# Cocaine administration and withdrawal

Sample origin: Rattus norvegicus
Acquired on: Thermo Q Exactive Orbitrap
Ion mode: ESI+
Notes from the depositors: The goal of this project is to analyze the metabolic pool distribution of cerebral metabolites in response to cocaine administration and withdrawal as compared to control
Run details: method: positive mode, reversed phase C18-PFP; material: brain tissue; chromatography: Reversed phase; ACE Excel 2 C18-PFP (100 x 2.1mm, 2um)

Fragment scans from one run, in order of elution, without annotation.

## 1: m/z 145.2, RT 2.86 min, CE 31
ions = [(85.1, 100), (127.0, 48), (86.1, 6), (103.0, 5), (99.1, 3)]

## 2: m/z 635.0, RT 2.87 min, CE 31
ions = [(596.2, 100), (559.6, 100), (559.0, 73), (588.0, 46), (484.0, 39), (605.8, 31), (592.3, 30), (601.7, 28), (553.6, 26), (625.8, 25), (512.0, 24), (529.2, 23), (569.2, 23), (623.1, 22)]

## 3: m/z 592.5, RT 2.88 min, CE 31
ions = [(559.4, 100), (583.4, 36), (579.3, 29), (531.4, 23), (245.0, 16), (484.0, 13), (563.2, 10), (416.1, 8), (553.1, 7), (527.1, 7), (217.1, 6), (572.7, 5), (555.0, 5), (535.5, 4)]

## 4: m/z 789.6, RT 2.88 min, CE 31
ions = [(777.5, 100), (708.1, 74), (778.2, 73), (751.2, 39), (743.6, 35), (745.4, 34), (674.3, 34), (535.8, 33), (691.2, 33), (725.3, 25), (701.9, 25), (744.6, 23), (546.3, 23), (737.7, 20)]

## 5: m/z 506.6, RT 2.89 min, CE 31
ions = [(451.0, 100), (455.3, 99), (205.0, 29), (177.2, 22), (333.1, 17), (497.4, 10), (488.6, 5), (498.1, 5), (178.2, 4), (495.8, 4), (449.3, 3), (456.4, 3), (492.2, 3), (350.2, 3)]

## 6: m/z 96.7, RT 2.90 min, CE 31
ions = [(69.1, 100), (79.1, 92), (55.2, 26), (97.0, 10), (68.0, 4), (66.8, 2)]

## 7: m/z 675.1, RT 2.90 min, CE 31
ions = [(601.3, 100), (600.6, 86), (563.9, 35), (594.7, 34), (663.1, 32), (629.0, 29), (543.1, 24), (606.5, 23), (595.5, 18), (333.3, 13), (564.7, 12), (607.2, 11), (205.2, 9), (622.9, 7)]

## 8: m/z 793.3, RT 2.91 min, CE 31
ions = [(644.8, 100), (739.7, 69), (755.3, 43), (681.6, 35), (740.4, 28), (377.2, 28), (756.0, 24), (736.6, 20), (476.1, 20), (687.4, 17), (735.8, 15), (448.1, 14), (780.0, 12), (768.0, 12)]

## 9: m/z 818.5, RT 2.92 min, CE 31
ions = [(768.5, 100), (793.6, 69), (644.7, 41), (755.4, 35), (767.9, 27), (681.6, 27), (645.3, 26), (763.5, 22), (559.2, 22), (687.4, 16), (577.3, 15), (478.2, 13), (630.1, 11), (560.3, 10)]

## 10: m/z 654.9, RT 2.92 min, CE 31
ions = [(644.8, 100), (483.9, 21), (595.5, 15), (645.5, 10), (559.2, 7), (577.4, 6), (644.2, 6), (630.3, 6), (638.8, 6), (611.7, 5), (614.4, 5), (478.1, 5), (201.0, 5), (377.3, 5)]

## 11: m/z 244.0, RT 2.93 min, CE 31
ions = [(198.0, 100), (226.9, 8), (199.1, 3)]

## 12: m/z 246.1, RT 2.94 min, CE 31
ions = [(200.1, 100), (229.0, 7), (199.0, 6), (201.0, 4)]

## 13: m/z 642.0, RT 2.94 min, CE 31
ions = [(569.0, 100), (605.6, 94), (568.4, 66), (599.8, 38), (562.7, 34), (611.1, 29), (599.1, 25), (594.8, 21), (612.9, 21), (493.2, 20), (595.4, 18), (632.8, 17), (529.2, 16), (633.4, 15)]

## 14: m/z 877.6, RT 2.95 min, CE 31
ions = [(726.3, 100), (791.7, 92), (831.0, 76), (693.2, 62), (717.0, 43), (840.9, 43), (518.0, 43), (727.2, 39), (665.7, 38), (832.8, 33), (699.1, 31), (824.6, 30), (693.8, 22), (792.6, 22)]

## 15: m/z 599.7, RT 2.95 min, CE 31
ions = [(568.7, 100), (590.4, 41), (586.2, 33), (538.5, 24), (245.0, 18), (217.1, 8), (566.1, 7), (562.6, 6), (563.3, 6), (416.2, 6), (533.9, 6), (359.2, 4), (546.2, 4), (570.0, 4)]

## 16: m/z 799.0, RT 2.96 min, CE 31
ions = [(787.0, 100), (717.2, 40), (787.6, 38), (754.5, 31), (753.1, 28), (711.7, 27), (717.9, 24), (674.3, 23), (760.5, 23), (739.1, 22), (783.5, 22), (606.5, 21), (550.0, 21), (691.2, 20)]

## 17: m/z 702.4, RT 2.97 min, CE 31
ions = [(665.4, 100), (666.1, 58), (664.8, 33), (682.4, 29), (518.0, 14), (687.3, 12), (600.0, 12), (683.8, 9), (678.9, 9), (649.6, 8), (693.3, 8), (495.0, 7), (684.4, 7), (667.1, 7)]

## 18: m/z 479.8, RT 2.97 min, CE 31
ions = [(426.9, 100), (346.2, 60), (337.5, 16), (469.2, 11), (454.4, 11), (416.1, 10), (458.7, 10), (268.2, 9), (259.4, 7), (245.1, 6), (282.1, 5), (338.1, 5), (328.9, 5), (422.3, 5)]

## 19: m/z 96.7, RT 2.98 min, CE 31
ions = [(68.9, 100), (79.0, 85), (55.1, 32), (97.1, 14), (67.1, 14), (82.2, 4)]

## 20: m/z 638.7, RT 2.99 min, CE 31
ions = [(563.9, 100), (600.6, 61), (601.3, 59), (629.4, 36), (595.8, 30), (591.5, 20), (557.9, 20), (564.8, 19), (569.1, 18), (606.5, 18), (596.6, 14), (613.7, 12), (609.3, 11), (603.9, 11)]

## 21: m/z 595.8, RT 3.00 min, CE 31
ions = [(564.0, 100), (582.6, 35), (587.0, 34), (245.0, 20), (535.0, 20), (563.1, 18), (558.0, 10), (217.2, 10), (530.5, 8), (416.1, 6), (586.1, 6), (359.2, 6), (536.0, 5), (567.0, 5)]

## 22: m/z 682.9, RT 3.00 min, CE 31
ions = [(568.7, 100), (617.0, 77), (235.2, 72), (263.1, 51), (605.3, 46), (606.0, 42), (617.9, 33), (611.4, 32), (612.7, 29), (660.3, 27), (562.6, 26), (673.3, 25), (648.3, 17), (449.2, 16)]

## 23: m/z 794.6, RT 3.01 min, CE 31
ions = [(782.4, 100), (712.6, 36), (748.5, 29), (674.4, 26), (713.2, 25), (783.3, 23), (755.7, 22), (706.9, 20), (691.2, 20), (750.1, 19), (563.0, 18), (732.1, 18), (749.5, 16), (776.9, 15)]

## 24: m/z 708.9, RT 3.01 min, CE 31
ions = [(495.3, 100), (675.7, 76), (237.2, 70), (665.2, 68), (336.2, 50), (658.9, 32), (496.4, 29), (696.7, 29), (578.3, 29), (594.3, 23), (659.6, 18), (465.3, 18), (220.2, 16), (477.1, 16)]

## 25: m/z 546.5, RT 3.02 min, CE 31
ions = [(426.9, 100), (495.6, 80), (512.8, 57), (263.1, 52), (235.3, 47), (448.6, 45), (504.2, 42), (440.5, 41), (449.3, 39), (534.1, 37), (434.9, 35), (458.7, 30), (426.0, 29), (509.6, 22)]

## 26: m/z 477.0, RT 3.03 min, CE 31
ions = [(423.3, 100), (346.2, 53), (337.5, 15), (346.9, 13), (455.3, 11), (450.9, 10), (466.7, 9), (416.1, 9), (268.2, 8), (245.1, 7), (338.3, 6), (259.5, 5), (449.3, 4), (323.9, 4)]

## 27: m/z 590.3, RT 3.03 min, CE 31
ions = [(556.3, 100), (577.0, 26), (581.3, 25), (245.1, 15), (529.0, 14), (563.1, 9), (529.6, 7), (557.4, 7), (480.8, 6), (566.8, 6), (416.2, 5), (217.1, 5), (545.0, 5), (571.3, 4)]

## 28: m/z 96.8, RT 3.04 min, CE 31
ions = [(69.2, 100), (79.3, 82), (55.1, 30), (67.3, 8), (68.2, 7)]

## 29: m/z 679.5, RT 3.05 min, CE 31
ions = [(613.9, 100), (563.9, 88), (263.0, 73), (235.2, 60), (600.9, 55), (606.7, 40), (609.3, 33), (564.7, 31), (668.0, 29), (669.0, 26), (449.1, 21), (543.5, 19), (601.7, 19), (334.0, 15)]

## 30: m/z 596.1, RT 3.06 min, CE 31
ions = [(564.1, 100), (568.6, 46), (586.8, 35), (563.3, 25), (586.1, 23), (534.8, 20), (582.7, 19), (245.1, 17), (217.2, 12), (587.6, 10), (562.4, 10), (583.4, 8), (416.2, 8), (557.8, 8)]

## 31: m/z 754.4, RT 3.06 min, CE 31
ions = [(559.3, 100), (704.6, 94), (708.1, 66), (704.0, 40), (670.0, 34), (560.2, 26), (699.8, 26), (577.4, 25), (602.0, 24), (478.1, 23), (745.1, 19), (596.0, 17), (630.4, 17), (741.0, 16)]

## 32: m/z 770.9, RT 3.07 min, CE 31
ions = [(726.6, 100), (693.3, 37), (717.1, 25), (724.3, 18), (694.2, 11), (608.4, 11), (720.2, 11), (725.8, 9), (600.0, 6), (746.3, 6), (649.7, 5), (721.0, 4), (698.9, 4), (716.2, 4)]

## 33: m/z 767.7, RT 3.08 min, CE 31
ions = [(755.4, 100), (644.7, 88), (756.0, 68), (736.6, 63), (674.3, 53), (570.5, 41), (669.9, 40), (728.0, 38), (756.9, 36), (521.0, 33), (687.4, 32), (663.7, 31), (606.0, 30), (561.6, 27)]

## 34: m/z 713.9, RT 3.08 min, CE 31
ions = [(675.2, 100), (676.1, 11), (673.0, 8), (701.2, 7), (677.0, 7), (663.7, 5), (702.0, 5), (678.9, 4), (674.6, 4), (664.4, 4), (523.5, 4), (642.1, 4), (679.8, 3), (215.2, 3)]

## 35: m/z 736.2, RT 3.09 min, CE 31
ions = [(568.8, 100), (682.7, 91), (679.4, 83), (717.6, 81), (377.2, 66), (605.6, 53), (476.1, 42), (723.0, 35), (678.6, 31), (431.1, 29), (718.3, 21), (611.2, 21), (662.2, 21), (547.3, 20)]

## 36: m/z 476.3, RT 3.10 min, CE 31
ions = [(459.2, 100)]

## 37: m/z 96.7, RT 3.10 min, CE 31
ions = [(79.1, 100), (69.2, 73), (55.1, 62), (68.6, 17), (78.2, 13)]

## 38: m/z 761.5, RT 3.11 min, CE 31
ions = [(711.6, 100), (568.7, 98), (717.5, 95), (711.0, 71), (679.7, 63), (605.6, 47), (559.1, 43), (577.2, 36), (748.6, 24), (478.1, 23), (706.9, 22), (560.2, 22), (377.2, 21), (460.1, 19)]

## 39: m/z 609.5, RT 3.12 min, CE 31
ions = [(568.7, 100), (599.5, 41), (595.1, 30), (577.2, 23), (565.8, 19), (559.3, 18), (532.4, 11), (538.2, 11), (600.3, 11), (560.3, 10), (598.9, 10), (201.0, 9), (478.1, 8), (578.2, 7)]

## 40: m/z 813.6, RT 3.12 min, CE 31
ions = [(726.7, 100), (791.2, 66), (726.1, 60), (693.4, 52), (717.2, 40), (766.4, 17), (778.4, 17), (792.0, 16), (699.2, 11), (767.2, 11), (537.7, 10), (694.2, 10), (649.7, 10), (720.5, 9)]

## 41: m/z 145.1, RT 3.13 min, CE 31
ions = [(85.1, 100), (127.1, 51), (86.1, 7), (103.2, 5), (99.1, 3)]

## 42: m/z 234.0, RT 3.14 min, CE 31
ions = [(217.1, 100)]

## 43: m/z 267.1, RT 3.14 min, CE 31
ions = [(225.1, 100), (208.1, 27), (249.1, 26), (250.1, 20), (226.0, 5), (207.1, 5)]

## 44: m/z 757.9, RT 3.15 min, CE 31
ions = [(707.8, 100), (563.9, 71), (712.8, 54), (744.7, 34), (559.2, 31), (478.3, 28), (577.2, 23), (674.7, 23), (703.2, 16), (630.3, 16), (560.3, 15), (743.9, 13), (606.2, 13), (675.5, 13)]

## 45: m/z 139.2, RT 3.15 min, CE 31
ions = [(121.0, 100), (139.1, 47), (111.1, 44), (107.1, 15), (83.0, 13), (95.0, 7), (112.1, 6), (93.2, 6), (110.3, 5), (125.1, 3), (81.2, 2)]

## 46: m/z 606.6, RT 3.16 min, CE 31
ions = [(564.1, 100), (594.8, 44), (595.9, 30), (534.9, 24), (591.7, 24), (577.3, 17), (562.8, 14), (559.2, 13), (492.2, 10), (478.1, 9), (532.5, 9), (583.0, 8), (578.2, 8), (201.0, 7)]

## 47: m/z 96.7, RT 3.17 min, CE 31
ions = [(69.1, 100), (79.2, 97), (55.1, 47), (67.2, 6)]

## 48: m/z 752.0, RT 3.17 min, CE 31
ions = [(556.4, 100), (701.8, 77), (704.9, 66), (702.5, 60), (733.6, 52), (739.2, 48), (666.9, 48), (559.3, 37), (648.2, 36), (742.2, 34), (723.4, 30), (478.2, 28), (733.0, 27), (598.9, 26)]

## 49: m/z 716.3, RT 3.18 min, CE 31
ions = [(670.0, 100), (570.3, 78), (521.0, 60), (651.1, 55), (702.2, 49), (605.8, 43), (610.2, 42), (559.3, 41), (663.5, 37), (571.0, 34), (561.6, 31), (597.2, 31), (602.0, 29), (704.4, 27)]

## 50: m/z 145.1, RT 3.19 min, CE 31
ions = [(85.1, 100), (127.0, 47), (86.2, 6), (103.1, 4), (99.1, 3), (89.2, 2)]

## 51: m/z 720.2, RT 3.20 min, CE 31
ions = [(670.0, 100), (513.7, 57), (662.2, 43), (478.2, 37), (559.2, 35), (705.5, 25), (624.1, 24), (577.3, 23), (648.4, 22), (674.9, 21), (605.2, 20), (704.6, 19), (694.6, 17), (662.9, 16)]

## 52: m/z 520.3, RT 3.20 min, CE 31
ions = [(503.2, 100)]

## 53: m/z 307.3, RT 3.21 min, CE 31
ions = [(182.2, 100), (249.2, 64), (226.2, 40), (251.3, 40), (181.2, 24), (138.1, 21), (207.3, 20), (210.3, 19), (208.2, 18), (225.2, 17), (250.3, 16), (290.2, 15), (151.2, 15), (180.3, 14)]

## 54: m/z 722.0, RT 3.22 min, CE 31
ions = [(570.5, 100), (679.7, 72), (679.0, 59), (605.6, 58), (520.8, 54), (711.4, 50), (660.5, 45), (641.9, 35), (617.1, 32), (664.0, 32), (606.5, 30), (562.1, 29), (561.4, 27), (597.1, 26)]

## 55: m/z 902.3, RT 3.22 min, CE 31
ions = [(852.3, 100), (853.3, 20), (605.9, 14), (754.6, 12), (877.6, 11), (888.6, 11), (717.5, 10), (867.6, 9), (878.5, 8), (843.7, 8), (822.4, 8), (887.6, 7), (521.0, 7), (863.3, 7)]

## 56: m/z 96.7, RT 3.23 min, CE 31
ions = [(69.2, 100), (79.1, 39), (55.1, 14), (68.1, 9), (67.2, 6), (55.9, 3)]

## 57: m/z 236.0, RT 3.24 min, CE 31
ions = [(159.1, 100), (218.5, 9)]

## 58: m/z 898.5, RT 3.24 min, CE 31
ions = [(845.9, 100), (845.0, 82), (817.8, 23), (836.3, 19), (878.6, 16), (794.0, 15), (877.6, 15), (864.2, 13), (767.6, 11), (763.4, 10), (850.8, 9), (600.7, 9), (859.6, 9), (851.9, 9)]

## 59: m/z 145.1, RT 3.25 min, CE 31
ions = [(85.1, 100), (127.0, 44), (86.1, 6), (103.2, 5), (99.1, 3), (89.1, 3)]

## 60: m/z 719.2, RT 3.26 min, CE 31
ions = [(570.5, 100), (675.0, 79), (521.0, 69), (655.7, 42), (606.0, 40), (674.4, 38), (706.8, 36), (707.8, 26), (613.8, 26), (564.0, 23), (638.4, 22), (663.3, 22), (556.4, 20), (597.5, 19)]
